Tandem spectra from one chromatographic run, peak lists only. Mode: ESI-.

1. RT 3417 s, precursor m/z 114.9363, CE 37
114.9364 / 100, 72.2835 / 4, 72.2800 / 2, 57.8125 / 2, 61.4652 / 2

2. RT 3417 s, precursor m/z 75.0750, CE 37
72.9932 / 100

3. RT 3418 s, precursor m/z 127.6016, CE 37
69.9178 / 100, 60.0026 / 87

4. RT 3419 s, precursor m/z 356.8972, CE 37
126.9051 / 100

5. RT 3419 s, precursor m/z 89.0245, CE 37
89.0245 / 100, 62.8319 / 46, 60.3968 / 41, 51.8274 / 41, 51.3916 / 40, 66.1922 / 37

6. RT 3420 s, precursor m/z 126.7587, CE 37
126.9052 / 100

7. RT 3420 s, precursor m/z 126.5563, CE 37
126.9052 / 100, 127.0491 / 1

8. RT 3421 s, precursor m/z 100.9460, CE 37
100.9462 / 100, 84.9513 / 5, 71.0211 / 1

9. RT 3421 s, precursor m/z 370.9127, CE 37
126.9052 / 100, 72.1478 / 4, 53.8210 / 4, 214.4648 / 4, 95.4621 / 3, 124.9158 / 3, 95.9820 / 3

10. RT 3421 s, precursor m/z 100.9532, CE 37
84.9512 / 100

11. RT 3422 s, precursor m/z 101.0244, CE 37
84.9512 / 100

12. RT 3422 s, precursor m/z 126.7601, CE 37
126.9051 / 100, 127.0484 / 1

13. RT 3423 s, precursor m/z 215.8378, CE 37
215.8379 / 100, 126.9050 / 52, 138.2279 / 2, 74.1902 / 2

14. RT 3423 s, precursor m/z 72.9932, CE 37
72.9933 / 100, 64.0416 / 11

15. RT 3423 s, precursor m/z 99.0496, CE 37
82.9543 / 100

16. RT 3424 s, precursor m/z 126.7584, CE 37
126.9052 / 100

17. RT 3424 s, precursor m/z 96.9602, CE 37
96.9601 / 100, 72.8340 / 6, 79.9575 / 6, 69.2105 / 3

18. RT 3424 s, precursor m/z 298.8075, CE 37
126.9054 / 100, 72.4111 / 28, 261.6815 / 22, 251.6112 / 21

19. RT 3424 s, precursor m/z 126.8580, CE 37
126.9051 / 100

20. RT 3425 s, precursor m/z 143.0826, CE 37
120.6190 / 100, 50.6607 / 99, 51.5159 / 89, 70.8853 / 88

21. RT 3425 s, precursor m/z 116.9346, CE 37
116.9348 / 100, 73.0295 / 41

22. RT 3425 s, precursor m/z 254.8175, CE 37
126.9051 / 100, 254.8179 / 11, 71.5007 / 4, 71.5048 / 4

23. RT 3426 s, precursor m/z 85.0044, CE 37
85.0043 / 100, 70.8736 / 17, 70.8778 / 7, 57.9931 / 4, 63.8508 / 3, 50.1738 / 3

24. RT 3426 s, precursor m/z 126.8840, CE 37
126.9052 / 100, 127.0500 / 1

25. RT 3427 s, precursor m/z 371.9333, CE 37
126.9052 / 100

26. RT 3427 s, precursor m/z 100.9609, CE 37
84.9513 / 100

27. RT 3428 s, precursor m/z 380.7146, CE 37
126.9051 / 100, 380.7151 / 12

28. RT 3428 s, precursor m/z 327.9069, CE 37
126.9052 / 100

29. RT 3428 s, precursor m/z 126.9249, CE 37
126.9052 / 100

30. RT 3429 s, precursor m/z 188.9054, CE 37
126.9051 / 100, 72.5563 / 57, 169.5112 / 45, 70.1345 / 43, 180.9395 / 41, 118.5184 / 41, 66.0870 / 40

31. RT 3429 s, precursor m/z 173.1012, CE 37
71.8565 / 100, 173.1019 / 44, 98.0824 / 24

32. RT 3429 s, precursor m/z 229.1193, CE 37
85.0297 / 100, 229.1186 / 94, 88.1103 / 53, 123.0321 / 51

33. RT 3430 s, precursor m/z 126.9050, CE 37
126.9051 / 100

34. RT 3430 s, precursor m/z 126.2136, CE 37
71.3303 / 100, 51.3136 / 56, 71.6504 / 51, 55.8090 / 43, 81.8972 / 41

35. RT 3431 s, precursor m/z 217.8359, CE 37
217.8362 / 100, 126.9051 / 68, 72.4094 / 5, 128.1284 / 4, 114.3033 / 4, 63.8466 / 4

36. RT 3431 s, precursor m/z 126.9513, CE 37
126.9051 / 100, 127.0514 / 1

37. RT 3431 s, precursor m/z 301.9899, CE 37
126.9052 / 100

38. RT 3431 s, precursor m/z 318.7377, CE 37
318.7378 / 100, 126.9051 / 23, 142.1622 / 5, 79.0419 / 5

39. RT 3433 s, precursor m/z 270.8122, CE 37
126.9050 / 100, 71.0160 / 3

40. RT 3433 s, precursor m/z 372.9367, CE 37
126.9051 / 100

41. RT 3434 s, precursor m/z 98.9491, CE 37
98.9491 / 100, 82.9541 / 4

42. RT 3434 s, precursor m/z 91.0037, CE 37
91.0302 / 100

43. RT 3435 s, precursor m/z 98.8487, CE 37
82.9543 / 100

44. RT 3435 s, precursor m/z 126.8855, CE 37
126.9051 / 100, 127.0514 / 1

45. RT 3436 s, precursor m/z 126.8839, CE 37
126.9050 / 100, 127.0489 / 1

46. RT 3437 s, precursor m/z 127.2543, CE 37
126.9051 / 100

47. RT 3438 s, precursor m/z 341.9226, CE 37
126.9051 / 100

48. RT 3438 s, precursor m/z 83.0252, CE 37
83.0251 / 100, 71.2575 / 17, 71.2534 / 9

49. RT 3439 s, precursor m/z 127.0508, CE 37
126.9052 / 100, 127.0483 / 1

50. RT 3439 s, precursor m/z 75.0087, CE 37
75.0088 / 100, 72.9932 / 7

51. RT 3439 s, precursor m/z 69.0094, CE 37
69.0094 / 100, 67.2524 / 14, 52.7674 / 14

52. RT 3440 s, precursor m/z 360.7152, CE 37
360.7146 / 100, 126.9051 / 75, 281.2641 / 8, 61.0062 / 7, 215.2410 / 7, 322.1505 / 6, 112.9856 / 6, 241.8898 / 6, 82.0919 / 6, 71.0873 / 6, 56.9166 / 6, 145.9367 / 5

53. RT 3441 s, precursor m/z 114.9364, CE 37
114.9364 / 100, 71.0521 / 19, 89.8876 / 3, 87.1098 / 3, 86.1131 / 3

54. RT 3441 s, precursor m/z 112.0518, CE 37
112.0517 / 100, 53.8127 / 13, 82.4706 / 12, 90.4889 / 11

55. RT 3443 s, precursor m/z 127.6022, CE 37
70.8186 / 100, 70.8145 / 41, 97.3826 / 33, 60.7676 / 18, 120.4559 / 17, 50.4865 / 17, 55.4835 / 15

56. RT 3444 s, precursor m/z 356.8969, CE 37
126.9052 / 100

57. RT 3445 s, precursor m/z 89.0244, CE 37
89.0247 / 100, 72.1535 / 40

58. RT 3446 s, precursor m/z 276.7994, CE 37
126.9049 / 100, 276.7996 / 73, 113.4572 / 11, 62.5802 / 10, 208.1053 / 10, 52.4486 / 9, 89.1690 / 8

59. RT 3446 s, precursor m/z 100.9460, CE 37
100.9461 / 100, 84.9512 / 4

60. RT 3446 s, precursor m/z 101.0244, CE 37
84.9511 / 100

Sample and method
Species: Mus musculus
Mass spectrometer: Thermo Q Exactive Plus Orbitrap
Treatment: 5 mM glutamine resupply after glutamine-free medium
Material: primary hepatocytes
Time: 60 min after glutamine
Genotype: wild type
Sample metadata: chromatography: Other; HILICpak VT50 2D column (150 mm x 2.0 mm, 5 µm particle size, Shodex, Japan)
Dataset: GLS2KO vs WT mouse hepatocytes
Accession: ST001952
